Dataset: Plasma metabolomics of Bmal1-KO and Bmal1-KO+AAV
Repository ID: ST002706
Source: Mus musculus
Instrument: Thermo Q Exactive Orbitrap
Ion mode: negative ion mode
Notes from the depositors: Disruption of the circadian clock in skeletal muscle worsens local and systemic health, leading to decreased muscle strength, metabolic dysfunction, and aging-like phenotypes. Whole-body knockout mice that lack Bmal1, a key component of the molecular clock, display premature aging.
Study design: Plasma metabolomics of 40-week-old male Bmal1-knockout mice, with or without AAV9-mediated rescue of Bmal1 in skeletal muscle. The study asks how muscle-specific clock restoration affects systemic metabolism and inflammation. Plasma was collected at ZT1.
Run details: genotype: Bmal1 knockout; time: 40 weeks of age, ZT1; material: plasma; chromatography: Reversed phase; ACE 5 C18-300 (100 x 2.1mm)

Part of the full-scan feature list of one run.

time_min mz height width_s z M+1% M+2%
14.12 180.973 2.5e5 54 - - -
14.12 826.560 2.2e5 46 - - -
14.12 241.181 1.1e5 4 1 13 -
14.13 358.202 1.1e5 3 1 23 -
14.16 291.160 1.4e5 6 1 20 -
14.18 552.367 5.8e5 5 1 30 -
14.19 660.349 2.2e5 4 1 36 7
14.24 257.212 1.4e5 5 1 19 -
14.24 321.243 1.1e5 3 1 23 -
14.25 299.259 1.4e5 4 1 19 -
14.28 361.205 1.4e5 3 1 19 -
14.29 622.333 2.2e5 4 1 33 12
14.29 293.212 1.8e5 3 1 18 -
14.31 271.228 1.5e5 4 1 19 -
14.33 269.212 2.3e5 3 1 20 -
14.34 291.160 1.7e5 5 1 19 -
14.40 337.205 1.8e5 5 1 21 -
14.41 223.170 1.1e5 3 1 15 -
14.41 345.243 1.9e5 3 1 27 -
14.41 235.170 1.9e5 3 1 17 -
14.42 480.309 4.9e5 3 1 26 5
14.43 580.361 2.1e5 6 - - -
14.43 269.212 4.2e5 3 1 20 -
14.45 299.259 1.2e5 3 1 21 -
14.48 129.976 1.6e5 51 - - -
14.48 248.960 2.1e5 51 - - -
14.49 231.931 1.1e5 54 - - -
14.52 381.231 1.1e5 4 1 21 -
14.57 102.956 1.1e5 52 - - -
14.60 347.259 1.6e5 3 1 22 -
14.62 548.296 3.1e5 3 1 29 6
14.63 397.259 2.2e5 3 1 24 -
14.68 636.349 4.7e5 5 1 28 7
14.69 295.227 6.6e5 3 1 20 -
14.69 363.215 1.2e5 3 1 22 -
14.69 558.333 1.1e5 5 1 27 36
14.70 299.259 2.0e5 3 1 21 -
14.72 339.199 6.6e5 12 - - -
14.72 506.325 1.9e5 3 1 27 -
14.73 340.203 1.5e5 12 - - -
14.79 102.948 1.3e5 54 - - -
14.79 190.928 9.4e5 54 1 4 -
14.79 594.377 2.7e5 4 1 30 7
14.79 180.899 1.3e5 47 - - -
14.79 205.159 2.7e5 3 1 14 -
14.79 157.087 1.2e5 9 1 10 -
14.79 297.243 1.2e5 5 1 18 -
14.83 704.334 1.2e5 4 1 38 -
14.85 714.290 1.0e5 8 - - -
14.85 466.329 2.8e5 3 1 30 -
14.86 508.334 6.8e5 5 1 30 8
14.86 560.329 1.8e5 7 1 31 -
14.88 558.333 4.7e5 7 1 32 -
14.91 249.186 2.1e5 5 1 19 -
14.93 239.060 3.1e5 3 - - -
14.94 165.041 1.0e5 4 - - -
14.95 373.259 1.7e5 3 1 22 -
14.96 132.868 1.8e5 107 - - -
14.97 662.364 1.6e5 5 1 35 -
15.00 134.865 1.6e5 108 - - -
15.02 447.275 4.7e5 3 1 31 5
15.05 275.201 2.5e5 3 1 19 -
15.07 325.217 1.0e5 3 1 27 -
15.09 249.149 5.5e5 3 1 16 -
15.10 263.165 2.2e5 3 1 18 -
15.10 180.899 1.2e5 30 - - -
15.11 129.976 1.2e5 27 - - -
15.11 136.910 1.0e5 19 - - -
15.11 248.960 1.2e5 35 - - -
15.15 423.275 5.4e5 3 1 26 4
15.21 271.228 3.9e5 3 1 18 2
15.23 187.097 1.0e5 126 1 10 -
15.24 389.246 7.8e5 3 1 23 33
15.25 269.212 1.1e5 3 1 19 -
15.28 449.291 1.7e5 3 1 29 -
15.28 251.201 1.3e5 3 1 21 -
15.30 554.382 1.3e5 9 - - -
15.35 250.144 7.1e5 3 1 15 2
15.37 490.281 1.2e5 6 - - -
15.38 489.277 3.5e5 6 - - -
15.40 389.247 1.0e5 3 1 25 36
15.40 399.275 5.2e5 3 1 25 4
15.42 297.243 3.0e5 3 1 19 -
15.43 369.204 4.9e5 3 1 25 -
15.43 325.217 2.7e5 3 1 25 3
15.45 694.429 1.1e5 10 - - -
15.51 582.377 9.2e5 6 1 32 7
15.56 345.204 8.1e5 3 1 20 3
15.57 423.148 1.2e5 4 1 30 -
15.63 828.575 8.7e5 107 - - -
15.67 829.579 4.3e5 107 - - -
15.67 747.566 3.8e5 44 - - -
15.68 878.591 1.3e5 75 - - -
15.70 748.569 1.7e5 45 - - -
15.73 856.601 2.1e5 109 - - -
15.77 239.060 2.7e5 3 - - -
15.77 313.078 1.2e5 4 1 29 17
15.83 677.454 3.9e5 3 1 47 12
15.83 473.282 1.9e5 11 1 30 -
15.83 373.238 1.8e5 3 1 24 -
15.83 363.210 1.6e5 3 - - -
15.83 473.163 1.2e5 3 1 36 -
15.84 655.473 3.9e5 2 1 44 10
15.84 463.207 1.9e5 4 1 28 -
15.84 283.243 1.4e5 3 1 30 -
15.90 295.189 2.5e5 3 1 17 -
15.90 227.201 1.9e5 3 1 16 -
15.92 375.275 1.9e5 3 1 22 4
15.94 303.233 7.1e5 3 1 20 3
15.94 371.220 1.0e5 3 1 22 -
15.96 854.591 8.6e5 106 1 52 -
16.01 171.102 1.1e5 67 - - -
16.02 399.146 1.1e5 3 1 23 42
16.02 529.423 1.1e5 2 1 39 -
16.03 299.223 1.8e5 3 1 22 -
16.03 389.192 1.0e5 3 1 22 -
16.05 609.510 1.5e5 2 1 41 12
16.05 579.439 1.3e5 2 1 41 8
16.06 391.261 4.4e5 3 1 23 32
16.07 659.525 4.9e5 3 1 48 14
16.08 629.454 5.4e5 3 1 44 10
16.08 349.238 2.7e5 3 1 22 -
16.08 607.472 2.6e5 3 1 48 -
16.09 439.207 1.8e5 4 - - -
16.09 449.163 1.1e5 4 - - -
16.18 157.012 2.3e5 12 1 6 -
16.22 397.235 1.9e5 3 1 28 4
16.27 622.408 1.5e5 8 1 37 8
16.31 145.050 1.2e5 126 - - -
16.31 401.290 3.0e5 3 1 26 -
16.31 635.525 1.6e5 3 1 40 9
16.32 391.261 1.4e5 3 1 27 35
16.32 425.163 1.7e5 6 1 26 38
16.33 581.454 5.2e5 4 1 36 9
16.33 486.398 2.7e5 22 - - -
16.33 559.472 7.6e5 3 1 39 9
16.33 117.019 4.9e5 5 1 5 -
16.34 415.207 2.9e5 5 1 22 -
16.34 315.209 1.5e5 3 1 17 34
16.34 375.220 1.1e5 5 1 23 -
16.52 299.259 1.7e5 4 1 20 -
16.57 397.235 5.1e5 3 1 26 4
16.67 373.235 1.8e5 3 1 25 -
16.76 313.078 2.1e5 3 1 26 16
16.76 165.041 1.4e5 4 - - -
16.77 805.577 4.4e5 82 - - -
16.77 870.545 1.8e5 40 - - -
16.87 113.989 1.1e5 56 - - -
16.88 157.012 5.1e5 24 - - -
16.88 146.923 1.1e5 37 - - -
16.88 142.996 1.0e5 25 - - -
16.89 145.087 2.0e5 41 - - -
16.89 131.071 1.9e5 40 - - -
16.89 75.008 1.2e5 130 - - -
16.89 806.582 1.2e5 69 - - -
16.92 159.102 1.4e5 125 - - -
16.92 103.040 1.6e5 39 1 6 -
16.93 305.248 5.4e5 3 1 21 3
16.93 173.118 3.1e5 126 - - -
16.93 129.976 1.3e5 27 - - -
16.93 102.956 1.2e5 27 - - -
16.93 399.251 1.5e5 3 1 29 -
16.95 117.056 1.6e5 40 - - -
16.95 857.676 1.3e5 39 - - -
16.98 173.926 1.6e5 18 - - -
16.99 778.560 1.1e5 31 1 48 -
17.00 115.921 5.4e5 16 - - -
17.00 144.923 4.8e5 15 - - -
17.00 180.973 2.4e5 30 - - -
17.01 100.933 2.3e5 16 - - -
17.01 117.928 2.1e5 18 - - -
17.01 832.599 2.0e5 40 - - -
17.02 83.024 4.7e5 2 1 4 -
17.02 120.020 3.9e5 1 1 4 -
17.02 116.025 2.7e5 1 1 8 -
17.02 118.005 2.1e5 1 1 5 -
17.02 92.025 1.7e5 1 1 4 3
17.02 122.036 1.5e5 1 1 5 -
17.02 131.035 1.5e5 127 - - -
17.02 108.020 1.2e5 1 1 4 -
17.02 106.041 1.2e5 1 1 6 -
17.02 124.015 1.1e5 1 - - -
17.02 141.020 1.1e5 1 - - -
17.02 132.020 9.9e4 1 - - -
17.02 90.009 5.5e5 1 - - -
17.02 80.001 2.5e5 2 1 3 -
17.02 93.009 1.8e5 2 1 5 -
17.02 89.014 1.7e5 1 - - -
17.02 103.017 1.3e5 1 1 5 5
17.12 73.016 3.4e5 7 - - -
